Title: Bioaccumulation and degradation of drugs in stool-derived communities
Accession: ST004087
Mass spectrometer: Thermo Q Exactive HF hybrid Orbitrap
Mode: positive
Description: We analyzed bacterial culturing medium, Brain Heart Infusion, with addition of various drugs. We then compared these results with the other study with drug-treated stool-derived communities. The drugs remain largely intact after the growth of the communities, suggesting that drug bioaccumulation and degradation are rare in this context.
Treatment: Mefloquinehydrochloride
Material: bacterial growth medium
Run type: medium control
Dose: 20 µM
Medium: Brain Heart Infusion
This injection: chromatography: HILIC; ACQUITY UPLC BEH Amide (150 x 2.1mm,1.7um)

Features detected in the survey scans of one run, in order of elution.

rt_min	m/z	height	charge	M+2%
0.88	274.1187	5.6e5	-	-
0.88	223.1806	6.0e5	-	-
0.88	209.1286	5.9e5	-	-
0.88	127.0503	5.5e5	-	-
0.88	449.2372	4.3e5	-	-
0.88	535.2139	3.8e5	-	-
0.88	467.2868	3.6e5	-	-
0.88	171.0765	3.5e5	-	-
0.89	152.1264	2.9e6	-	-
0.89	470.2615	1.2e6	1	-
0.89	177.1387	9.4e5	1	-
0.89	524.1804	9.0e5	1	-
0.89	233.1033	7.4e5	-	-
0.89	469.2777	5.9e5	-	-
0.89	539.2394	3.9e5	-	-
0.90	114.0552	3.0e6	-	-
0.90	131.0817	1.8e6	-	-
0.90	151.0616	7.4e5	-	-
0.90	369.0856	6.1e5	-	-
0.90	383.1019	3.9e5	-	-
0.90	606.2511	4.8e6	1	6
0.90	183.0952	3.2e6	-	-
0.90	375.0672	3.9e5	-	-
0.91	338.0797	2.7e6	1	-
0.91	263.1222	9.0e5	-	-
0.91	509.1989	7.8e5	-	-
0.91	245.0919	6.1e5	-	-
0.91	539.1796	4.5e5	-	-
0.91	333.9304	4.0e5	-	-
0.92	88.1125	4.5e6	-	-
0.92	639.2433	1.6e6	1	-
0.92	238.1338	1.5e6	-	-
0.92	105.0702	8.2e5	-	-
0.92	538.1959	4.8e5	-	-
0.92	160.9645	4.1e5	-	-
0.92	582.2032	2.1e6	1	-
0.92	282.1197	9.7e5	-	-
0.93	262.1187	4.6e6	-	-
0.93	61.0402	4.4e6	-	-
0.93	94.7815	4.2e6	-	-
0.93	201.9909	1.3e6	-	-
0.93	95.0305	1.0e6	-	-
0.93	377.0650	9.5e5	-	-
0.93	381.1996	9.4e5	-	-
0.93	342.0750	8.3e5	-	-
0.93	361.1134	7.0e5	-	-
0.93	95.0324	6.9e5	-	-
0.93	337.0962	5.4e5	-	-
0.93	310.1297	4.9e5	-	-
0.93	164.0706	4.2e5	-	-
0.93	216.0769	3.6e5	-	-
0.93	115.1232	3.5e5	-	-
0.94	420.1508	2.3e6	1	-
0.94	238.1187	6.5e5	-	-
0.94	192.0879	5.9e5	-	-
0.94	734.3344	4.1e5	-	-
0.94	655.2541	4.1e5	-	-
0.94	331.9149	3.3e5	-	-
0.95	186.0761	4.5e6	1	-
0.95	118.0653	1.8e6	-	-
0.95	598.2345	9.0e5	-	-
0.95	201.1386	8.4e5	-	-
0.95	249.1346	7.9e5	-	-
0.95	285.0167	6.6e5	-	-
0.95	68.9176	4.1e5	-	-
0.96	243.1487	4.8e6	1	-
0.96	261.1269	3.4e6	1	-
0.96	294.1182	3.1e6	1	-
0.96	204.0867	2.7e6	1	-
0.96	182.0812	2.2e6	1	-
0.96	789.3768	2.1e6	-	-
0.96	209.1648	1.6e6	1	-
0.96	315.0636	1.4e6	-	-
0.96	379.1692	1.1e6	-	-
0.96	202.1074	8.6e5	-	-
0.96	85.0400	8.1e5	-	-
0.96	249.1234	5.9e5	-	-
0.96	154.1591	5.7e5	-	-
0.96	210.1138	5.5e5	-	-
0.96	175.1230	5.5e5	-	-
0.96	144.0809	5.4e5	-	-
0.96	280.0380	4.4e5	-	-
0.96	200.1394	3.6e5	-	-
0.96	242.0999	3.0e6	1	-
0.96	116.0708	2.7e6	-	-
0.96	197.1285	2.4e6	1	-
0.96	223.1441	7.5e5	-	-
0.96	515.1800	6.9e5	-	-
0.96	483.2925	5.3e5	-	-
0.96	493.1474	3.7e5	-	-
0.97	204.1231	2.9e6	1	-
0.97	129.0660	6.4e5	-	-
0.97	306.0267	6.4e5	-	-
0.97	485.2765	4.3e5	-	-
0.98	226.0685	1.1e6	-	-
0.98	455.1223	5.9e5	-	-
0.98	162.0761	3.9e5	-	-
0.98	280.1058	1.7e6	1	-
0.98	414.0962	1.2e6	-	-
0.98	85.0400	1.0e6	-	-
